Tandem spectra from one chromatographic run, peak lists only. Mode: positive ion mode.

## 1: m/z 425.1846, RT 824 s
84.960 | 48,
295.085 | 15,
335.152 | 14,
337.095 | 28,
347.154 | 17,
375.147 | 100,
376.150 | 9,
393.158 | 96,
394.160 | 8,
411.168 | 25

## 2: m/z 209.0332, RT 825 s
84.960 | 100,
98.986 | 4,
100.958 | 4,
102.970 | 15,
120.981 | 4,
144.985 | 7,
144.989 | 7,
162.996 | 26,
177.008 | 6,
181.004 | 4

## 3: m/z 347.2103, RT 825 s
83.085 | 5,
84.960 | 82,
102.970 | 9,
279.163 | 27,
297.173 | 48,
298.178 | 4,
315.184 | 100,
316.189 | 8,
329.199 | 4,
333.199 | 33

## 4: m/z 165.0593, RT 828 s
84.960 | 100,
91.940 | 8,
102.009 | 7,
102.970 | 13,
104.948 | 31,
106.964 | 31,
120.020 | 37,
121.016 | 18,
138.031 | 8,
152.969 | 7

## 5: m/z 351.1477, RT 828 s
84.960 | 76,
88.952 | 3,
102.970 | 6,
204.088 | 14,
218.867 | 2,
319.117 | 10,
337.131 | 100,
338.140 | 6

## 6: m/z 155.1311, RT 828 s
60.081 | 17,
95.008 | 5,
99.003 | 11,
106.943 | 23,
108.959 | 25,
113.019 | 100,
122.974 | 7,
123.003 | 9,
127.034 | 15,
141.013 | 56

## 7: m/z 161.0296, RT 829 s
96.938 | 10,
113.019 | 15,
115.014 | 100,
127.034 | 45,
129.030 | 97,
132.958 | 11,
133.025 | 19,
146.973 | 10,
147.015 | 8,
147.041 | 14

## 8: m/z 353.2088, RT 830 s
84.959 | 4,
144.998 | 4,
159.013 | 4,
204.087 | 12,
205.090 | 11,
206.085 | 5,
217.950 | 3,
335.127 | 3,
339.138 | 9,
353.212 | 100

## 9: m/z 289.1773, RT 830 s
84.960 | 6,
90.977 | 46,
220.935 | 23,
242.928 | 20,
247.122 | 18,
257.151 | 100,
258.097 | 30,
258.154 | 5,
265.133 | 9,
289.181 | 37

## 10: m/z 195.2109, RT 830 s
84.960 | 39,
89.940 | 19,
99.935 | 19,
105.935 | 78,
117.949 | 19,
123.945 | 31,
131.963 | 23,
149.960 | 100,
163.976 | 25,
167.971 | 48

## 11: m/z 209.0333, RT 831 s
84.960 | 100,
98.987 | 4,
100.958 | 5,
102.970 | 14,
120.980 | 3,
144.985 | 8,
144.989 | 8,
162.997 | 24,
177.008 | 6,
181.004 | 3

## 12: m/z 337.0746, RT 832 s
127.036 | 3,
129.053 | 1,
173.096 | 9,
204.088 | 2,
218.868 | 4,
276.872 | 1,
308.891 | 3,
309.902 | 1,
322.920 | 1,
337.076 | 100

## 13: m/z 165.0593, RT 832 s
84.960 | 100,
91.939 | 7,
102.009 | 7,
102.970 | 13,
104.948 | 32,
106.964 | 30,
116.986 | 8,
120.020 | 36,
121.016 | 19,
138.030 | 7

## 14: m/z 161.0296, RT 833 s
96.938 | 12,
113.019 | 12,
114.948 | 7,
115.014 | 100,
127.034 | 39,
129.030 | 96,
133.025 | 15,
146.973 | 10,
147.015 | 8,
147.041 | 9

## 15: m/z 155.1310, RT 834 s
60.081 | 20,
95.008 | 6,
99.003 | 9,
106.943 | 25,
108.959 | 25,
113.019 | 100,
122.975 | 6,
123.003 | 9,
127.034 | 12,
141.013 | 56

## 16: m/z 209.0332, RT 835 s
84.960 | 100,
98.987 | 4,
100.958 | 4,
102.970 | 14,
120.981 | 3,
144.985 | 7,
144.989 | 7,
162.996 | 24,
177.011 | 5,
181.005 | 4

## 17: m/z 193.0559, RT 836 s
103.939 | 27,
119.017 | 23,
132.956 | 56,
146.969 | 23,
147.012 | 100,
147.965 | 41,
150.968 | 30,
164.978 | 28,
165.024 | 24,
178.964 | 29

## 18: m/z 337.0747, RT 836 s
80.947 | 1,
173.096 | 4,
204.089 | 1,
218.867 | 4,
220.883 | 1,
258.861 | 1,
291.090 | 1,
308.892 | 3,
322.916 | 1,
337.075 | 100

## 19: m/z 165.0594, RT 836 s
84.960 | 100,
91.940 | 8,
102.970 | 13,
104.948 | 32,
106.964 | 33,
116.986 | 8,
120.020 | 40,
121.016 | 20,
138.031 | 9,
149.024 | 8

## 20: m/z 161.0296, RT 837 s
96.938 | 11,
113.019 | 14,
115.015 | 100,
127.035 | 40,
129.030 | 97,
132.958 | 7,
133.025 | 14,
146.974 | 9,
147.015 | 7,
147.041 | 11

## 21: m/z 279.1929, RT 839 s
84.960 | 24,
149.023 | 66,
158.928 | 28,
186.922 | 15,
204.932 | 17,
214.917 | 18,
232.928 | 100,
246.943 | 13,
250.938 | 50,
279.192 | 63

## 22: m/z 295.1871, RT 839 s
60.081 | 100,
84.960 | 9,
174.899 | 9,
192.910 | 7,
204.087 | 4,
236.878 | 5,
248.899 | 14,
250.894 | 5,
266.912 | 8,
295.183 | 38

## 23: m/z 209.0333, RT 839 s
84.960 | 100,
98.986 | 4,
100.958 | 4,
102.970 | 15,
120.981 | 3,
144.985 | 7,
162.959 | 4,
162.996 | 24,
177.008 | 6,
181.004 | 3

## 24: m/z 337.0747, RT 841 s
173.096 | 10,
204.084 | 1,
207.099 | 1,
218.868 | 4,
220.883 | 1,
258.863 | 1,
277.144 | 1,
308.894 | 3,
322.919 | 1,
337.074 | 100

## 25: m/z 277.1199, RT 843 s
57.069 | 8,
84.958 | 7,
147.042 | 10,
165.054 | 22,
221.118 | 19,
231.925 | 6,
235.170 | 11,
248.929 | 7,
262.926 | 7,
277.121 | 100

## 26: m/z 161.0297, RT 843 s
96.938 | 12,
113.019 | 14,
115.015 | 100,
127.035 | 42,
129.030 | 97,
132.958 | 7,
133.025 | 14,
146.973 | 9,
147.015 | 8,
147.041 | 10

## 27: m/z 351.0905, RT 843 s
90.977 | 4,
191.016 | 2,
204.086 | 11,
218.867 | 4,
220.886 | 2,
308.898 | 2,
319.226 | 3,
322.921 | 6,
337.133 | 2,
351.089 | 100

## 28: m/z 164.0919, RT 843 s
68.982 | 19,
72.937 | 15,
88.968 | 33,
99.935 | 81,
101.008 | 42,
104.963 | 69,
117.946 | 62,
119.019 | 100,
131.961 | 25,
132.958 | 24

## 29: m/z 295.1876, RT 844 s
60.081 | 100,
84.960 | 12,
174.900 | 13,
192.912 | 9,
220.907 | 6,
236.878 | 6,
248.901 | 21,
250.895 | 5,
266.912 | 13,
268.904 | 5

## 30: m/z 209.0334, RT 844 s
84.960 | 100,
98.987 | 4,
100.958 | 4,
102.970 | 15,
120.981 | 4,
144.990 | 8,
162.960 | 4,
162.996 | 24,
177.011 | 5,
181.003 | 3

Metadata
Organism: Mus musculus
Mass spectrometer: Q Exactive HF
Material: pancreatic islets
Dataset: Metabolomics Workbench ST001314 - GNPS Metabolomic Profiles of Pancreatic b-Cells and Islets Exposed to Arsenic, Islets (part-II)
